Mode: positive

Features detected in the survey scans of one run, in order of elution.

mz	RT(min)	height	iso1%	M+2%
128.951	6.46	2.1e1	-	-
114.964	6.46	1.7e1	-	-
601.265	6.46	1.6e1	-	-
243.888	6.46	1.3e1	-	-
158.006	6.48	1.6e1	-	-
153.963	6.48	1.4e1	-	-
124.959	6.48	1.3e1	-	-
593.218	6.50	1.8e1	-	-
116.970	6.50	1.5e1	-	-
654.232	6.50	1.1e1	-	-
109.969	6.51	1.2e1	-	-
185.986	6.51	1.1e1	-	-
646.234	6.53	2.0e1	-	-
119.959	6.53	1.5e1	-	-
313.905	6.55	1.2e1	-	-
185.923	6.56	1.9e1	-	-
697.298	6.56	1.9e1	-	-
809.296	6.56	1.4e1	-	-
281.055	6.56	1.1e1	-	-
128.033	6.56	1.1e1	-	-
147.949	6.56	9.1e0	-	-
683.275	6.58	2.8e1	-	-
112.960	6.58	1.7e1	-	-
589.319	6.58	1.6e1	-	-
545.218	6.60	2.3e1	-	-
653.280	6.60	2.3e1	-	-
678.281	6.60	1.5e1	-	-
118.963	6.60	1.3e1	-	-
133.102	6.62	2.3e1	-	-
102.507	6.62	1.5e1	-	-
698.254	6.62	1.1e1	-	-
368.068	6.62	9.1e0	-	-
666.265	6.63	2.0e1	-	-
335.067	6.63	1.8e1	-	-
209.156	6.63	1.4e1	-	-
153.127	6.63	1.2e1	-	-
112.015	6.65	2.8e1	-	-
693.281	6.65	1.7e1	-	-
110.973	6.65	1.0e1	-	-
187.926	6.68	2.2e1	-	-
100.959	6.68	2.2e1	-	-
108.961	6.68	2.2e1	-	-
135.968	6.68	1.8e1	-	-
297.081	6.68	1.5e1	-	-
182.963	6.70	2.9e1	-	-
497.189	6.72	2.8e1	-	-
799.285	6.72	2.7e1	-	-
709.284	6.72	2.2e1	-	-
122.061	6.72	1.8e1	-	-
126.967	6.72	1.4e1	-	-
497.199	6.73	2.0e1	-	-
697.246	6.73	1.4e1	-	-
635.257	6.75	2.9e1	-	-
648.263	6.77	2.7e1	-	-
181.927	6.77	1.5e1	-	-
466.687	6.77	1.4e1	-	-
610.259	6.77	1.3e1	-	-
498.194	6.77	1.0e1	-	-
548.728	6.79	1.5e1	-	-
542.205	6.82	2.0e1	-	-
178.993	6.82	1.6e1	-	-
577.165	6.82	1.2e1	-	-
109.968	6.82	1.1e1	-	-
539.063	6.84	2.7e1	-	-
108.516	6.84	1.3e1	-	-
633.751	6.85	2.4e1	-	-
641.247	6.85	2.3e1	-	-
130.967	6.85	1.5e1	-	-
541.065	6.85	9.1e0	-	-
111.970	6.85	8.1e0	-	-
466.194	6.87	2.1e1	-	-
646.246	6.87	2.1e1	-	-
302.121	6.87	2.1e1	-	-
153.959	6.87	1.5e1	-	-
680.300	6.87	1.4e1	-	-
236.938	6.87	9.1e0	-	-
636.252	6.89	1.9e1	-	-
513.189	6.89	1.3e1	-	-
304.858	6.89	9.1e0	-	-
512.200	6.90	3.0e1	-	-
662.259	6.90	2.5e1	-	-
184.925	6.90	1.0e1	-	-
704.179	6.90	7.1e0	-	-
643.231	6.92	1.6e1	-	-
659.256	6.92	1.3e1	-	-
159.966	6.92	8.7e0	-	-
135.967	6.94	1.9e1	-	-
187.929	6.97	1.6e1	-	-
114.968	6.97	1.6e1	-	-
116.967	6.97	1.3e1	-	-
391.276	6.97	1.0e1	-	-
103.963	6.99	9.9e0	-	-
252.857	6.99	9.1e0	-	-
110.977	7.01	9.1e0	-	-
709.295	7.02	2.6e1	-	-
762.235	7.02	9.3e0	-	-
153.952	7.02	8.1e0	-	-
338.590	7.04	1.6e1	-	-
146.956	7.04	7.1e0	-	-
755.282	7.06	1.6e1	-	-
178.992	7.06	1.4e1	-	-
747.157	7.06	1.3e1	-	-
605.263	7.07	3.0e1	-	-
678.184	7.07	2.9e1	-	-
126.967	7.07	1.3e1	-	-
554.115	7.09	2.1e1	-	-
124.077	7.09	1.8e1	-	-
746.163	7.09	1.1e1	-	-
135.974	7.11	2.1e1	-	-
153.958	7.11	1.3e1	-	-
674.192	7.11	1.1e1	-	-
775.316	7.13	2.3e1	-	-
124.960	7.13	1.7e1	-	-
187.113	7.13	1.4e1	-	-
158.006	7.13	1.3e1	-	-
173.100	7.14	1.6e1	-	-
205.121	7.14	1.3e1	-	-
189.929	7.14	8.1e0	-	-
618.256	7.16	1.9e1	-	-
655.255	7.16	1.4e1	-	-
635.260	7.16	1.2e1	-	-
211.430	7.16	9.1e0	-	-
295.889	7.18	9.1e0	-	-
135.972	7.19	2.3e1	-	-
590.248	7.19	2.1e1	-	-
112.959	7.19	1.7e1	-	-
313.906	7.19	8.5e0	-	-
128.953	7.21	2.4e1	-	-
109.969	7.21	1.5e1	-	-
882.389	7.21	1.0e1	-	-
391.288	7.21	9.1e0	-	-
221.085	7.23	5.1e0	-	-
119.960	7.30	1.8e1	-	-
680.270	7.30	1.1e1	-	-
158.003	7.31	2.1e1	-	-
665.251	7.31	1.8e1	-	-
112.954	7.31	1.1e1	-	-
593.240	7.31	1.0e1	-	-
128.034	7.31	6.8e0	-	-
223.989	7.31	5.1e0	-	-
142.989	7.33	2.2e1	-	-
618.233	7.33	1.5e1	-	-
109.026	7.33	6.1e0	-	-
114.969	7.35	2.7e1	-	-
149.937	7.35	1.1e1	-	-
122.059	7.35	1.0e1	-	-
241.884	7.36	1.2e1	-	-
295.883	7.36	9.1e0	-	-
260.874	7.36	7.1e0	-	-
179.071	7.38	8.1e0	-	-
187.925	7.40	2.2e1	-	-
108.960	7.40	2.2e1	-	-
184.925	7.40	1.6e1	-	-
396.224	7.40	1.6e1	-	-
181.926	7.40	1.3e1	-	-
159.964	7.40	1.1e1	-	-
155.971	7.40	1.0e1	-	-
615.261	7.41	1.5e1	-	-
426.073	7.41	6.1e0	-	-
103.967	7.41	6.1e0	-	-
631.249	7.43	2.7e1	59	-
118.962	7.43	1.1e1	-	-
648.247	7.45	1.6e1	-	-
119.957	7.47	1.7e1	-	-
100.959	7.48	2.7e1	-	-
662.242	7.48	2.2e1	-	-
189.930	7.48	1.3e1	-	-
259.860	7.48	1.2e1	-	-
211.428	7.48	6.1e0	-	-
153.958	7.50	2.0e1	-	-
114.957	7.50	1.5e1	-	-
110.981	7.50	9.2e0	-	-
711.263	7.50	8.1e0	-	-
147.942	7.52	1.6e1	-	-
297.083	7.52	1.4e1	-	-
149.936	7.53	1.3e1	-	-
182.962	7.55	2.7e1	-	-
128.956	7.55	1.9e1	-	-
156.976	7.57	1.5e1	-	-
158.006	7.57	1.5e1	-	-
306.877	7.57	1.4e1	-	-
619.270	7.57	7.1e0	-	-
185.923	7.58	2.1e1	-	-
211.432	7.58	9.1e0	-	-
130.969	7.62	2.1e1	-	-
293.888	7.62	9.1e0	-	-
135.968	7.64	2.1e1	-	-
409.001	7.64	7.5e0	-	-
291.887	7.64	7.1e0	-	-
648.264	7.65	2.0e1	-	-
693.286	7.65	1.8e1	-	-
122.059	7.65	6.1e0	-	-
187.928	7.67	2.5e1	-	-
102.507	7.67	1.3e1	-	-
587.253	7.67	8.1e0	-	-
665.247	7.69	1.8e1	-	-
108.962	7.70	2.4e1	-	-
126.969	7.70	1.6e1	-	-
109.514	7.70	1.1e1	-	-
112.958	7.74	2.0e1	-	-
297.080	7.74	1.3e1	-	-
110.982	7.74	1.3e1	-	-
156.967	7.74	1.0e1	-	-
335.815	7.74	5.1e0	-	-
158.008	7.75	1.5e1	-	-
116.971	7.75	9.1e0	-	-
241.885	7.77	1.1e1	-	-
102.961	7.77	8.1e0	-	-
111.522	7.79	8.1e0	-	-
615.247	7.79	7.1e0	-	-
128.951	7.81	2.2e1	-	-
631.246	7.81	1.5e1	-	-
184.926	7.81	1.4e1	-	-
525.188	7.81	1.3e1	-	-
521.108	7.81	1.0e1	-	-
245.886	7.81	7.1e0	-	-
127.044	7.81	6.1e0	-	-
223.991	7.82	1.0e1	-	-
236.944	7.82	9.1e0	-	-
391.284	7.84	1.2e1	-	-
560.135	7.84	9.1e0	-	-
106.911	7.86	5.1e0	-	-
187.923	7.87	2.7e1	-	-
679.255	7.87	1.4e1	-	-
153.127	7.87	9.1e0	-	-
171.970	7.87	9.1e0	-	-
135.971	7.91	2.7e1	-	-
267.896	7.91	1.4e1	-	-
250.865	7.91	8.1e0	-	-
149.025	7.91	7.6e0	-	-
256.914	7.91	5.1e0	-	-
634.270	7.92	1.7e1	-	-
179.070	7.92	6.1e0	-	-
541.202	7.94	9.1e0	-	-
144.965	7.94	8.1e0	-	-
101.097	7.94	7.1e0	-	-
178.992	7.96	1.6e1	-	-
391.281	7.96	1.0e1	-	-
223.988	7.98	1.0e1	-	-
482.221	7.99	2.1e1	-	-
243.891	7.99	2.0e1	-	-
519.102	7.99	1.4e1	-	-
161.975	7.99	6.1e0	-	-
100.376	7.99	4.9e0	-	-
243.885	8.01	1.8e1	-	-
109.514	8.01	5.1e0	-	-
182.963	8.03	2.3e1	-	-
128.950	8.03	1.7e1	-	-
158.003	8.03	1.5e1	-	-
110.972	8.03	1.4e1	-	-
447.181	8.03	1.1e1	-	-
146.960	8.03	9.1e0	-	-
187.927	8.04	2.7e1	-	-
142.992	8.04	2.5e1	-	-
147.952	8.04	1.7e1	-	-
181.928	8.04	1.3e1	-	-
122.057	8.06	8.1e0	-	-
103.962	8.06	8.1e0	-	-
185.929	8.08	1.5e1	-	-
156.994	8.08	1.2e1	-	-
102.966	8.08	9.1e0	-	-
523.112	8.09	1.4e1	-	-
223.990	8.09	9.1e0	-	-
293.882	8.09	7.1e0	-	-
223.067	8.09	7.1e0	-	-
482.212	8.11	2.2e1	-	-
100.963	8.11	1.6e1	-	-
410.989	8.11	1.3e1	-	-
189.929	8.11	1.0e1	-	-
100.373	8.11	7.1e0	-	-
335.062	8.13	1.5e1	-	-
281.054	8.13	7.1e0	-	-
448.797	8.13	5.8e0	-	-
184.926	8.15	1.6e1	-	-
142.956	8.16	1.3e1	-	-
295.880	8.16	1.0e1	-	-
153.960	8.18	1.7e1	-	-
149.939	8.18	1.3e1	-	-
185.988	8.18	1.3e1	-	-
181.924	8.18	1.1e1	-	-
110.957	8.18	7.6e0	-	-
159.961	8.20	6.7e0	-	-
128.952	8.21	1.8e1	-	-
100.073	8.23	5.1e0	-	-
503.683	8.23	4.1e0	-	-
155.966	8.25	7.1e0	-	-
228.194	8.26	2.9e1	-	-
100.958	8.26	1.5e1	-	-
181.929	8.26	1.4e1	-	-
245.877	8.26	1.0e1	-	-
588.233	8.26	7.8e0	-	-
262.881	8.26	7.1e0	-	-
195.909	8.26	6.1e0	-	-
267.897	8.28	2.2e1	-	-
153.130	8.28	8.1e0	-	-
202.427	8.28	8.1e0	-	-
577.153	8.28	3.0e0	-	-
108.965	8.30	2.4e1	-	-
189.924	8.30	1.0e1	-	-
156.964	8.30	7.1e0	-	-
153.126	8.32	1.3e1	-	-
159.966	8.32	1.1e1	-	-
155.007	8.32	5.9e0	-	-
178.990	8.33	1.6e1	-	-
179.063	8.33	5.1e0	-	-
186.952	8.35	3.0e1	-	-
163.957	8.35	9.1e0	-	-
135.971	8.37	2.2e1	14	-
118.959	8.37	7.1e0	-	-
185.929	8.38	1.6e1	-	-
158.152	8.38	8.1e0	-	-
185.991	8.40	1.4e1	-	-
161.971	8.40	9.1e0	-	-
109.515	8.40	5.1e0	-	-
142.988	8.42	2.1e1	-	-
183.920	8.45	9.1e0	-	-
158.005	8.47	1.5e1	-	-
121.956	8.47	7.1e0	-	-
102.091	8.47	4.1e0	-	-
149.988	8.47	4.1e0	-	-
184.923	8.49	2.0e1	-	-
158.000	8.49	1.7e1	-	-
156.990	8.49	9.0e0	-	-
103.960	8.49	6.0e0	-	-
112.957	8.50	2.2e1	-	-
223.070	8.50	1.2e1	-	-
126.965	8.52	1.0e1	-	-
130.968	8.54	2.3e1	-	-
116.969	8.54	1.8e1	-	-
111.966	8.54	1.2e1	-	-
243.883	8.55	2.7e1	-	-
153.961	8.55	2.0e1	-	-
241.882	8.55	1.4e1	-	-
111.520	8.55	1.0e1	-	-
291.887	8.55	1.0e1	-	-
109.511	8.55	7.1e0	-	-
108.515	8.57	1.4e1	-	-
119.959	8.59	1.8e1	-	-
155.975	8.59	1.0e1	-	-
211.428	8.62	9.1e0	-	-
133.929	8.62	7.1e0	-	-
439.753	8.62	3.0e0	-	-
101.074	8.64	7.1e0	-	-
187.926	8.67	2.9e1	-	-
178.992	8.67	1.8e1	-	-
196.001	8.67	6.1e0	-	-
147.952	8.69	1.1e1	-	-
181.926	8.71	1.9e1	-	-
252.856	8.71	9.1e0	-	-
243.888	8.72	2.0e1	-	-
171.153	8.72	7.1e0	-	-
223.064	8.72	7.1e0	-	-
158.000	8.74	1.0e1	-	-
126.965	8.76	1.2e1	-	-
603.233	8.76	1.2e1	-	-
183.960	8.76	8.1e0	-	-
103.964	8.77	9.0e0	-	-
185.924	8.79	1.8e1	-	-
391.283	8.79	1.2e1	-	-
116.967	8.79	1.1e1	-	-
118.963	8.79	1.1e1	-	-
188.982	8.79	8.1e0	-	-
243.886	8.83	2.3e1	-	-
267.895	8.84	1.4e1	-	-
241.881	8.84	1.1e1	-	-
189.922	8.84	1.0e1	-	-
100.365	8.84	7.6e0	-	-
245.882	8.86	1.8e1	-	-
188.968	8.86	6.1e0	-	-
103.960	8.88	1.0e1	-	-
128.032	8.88	7.9e0	-	-
111.968	8.88	5.1e0	-	-
135.971	8.89	2.1e1	-	-
102.505	8.89	1.2e1	-	-
130.970	8.89	1.1e1	-	-
301.856	8.89	9.1e0	-	-
281.890	8.91	6.1e0	-	-
100.422	8.93	6.7e0	-	-
100.960	8.94	1.7e1	-	-
161.970	8.96	1.1e1	-	-
144.991	8.96	8.1e0	-	-
183.962	8.96	6.1e0	-	-
211.433	8.96	5.1e0	-	-
369.169	8.98	2.5e1	-	-
440.076	8.98	5.1e0	-	-
133.926	8.98	4.1e0	-	-
114.968	9.00	2.0e1	-	-
106.074	9.00	1.0e1	-	-
119.049	9.00	5.0e0	-	-
493.109	9.01	1.2e1	-	-
101.262	9.01	5.6e0	-	-
189.926	9.03	1.7e1	-	-
181.928	9.03	1.3e1	-	-
184.921	9.03	1.2e1	-	-
288.288	9.03	1.0e1	-	-
135.972	9.05	1.9e1	-	-
790.373	9.05	1.8e1	-	-
178.994	9.05	1.5e1	-	-
297.083	9.05	1.3e1	-	-
223.993	9.05	1.0e1	-	-
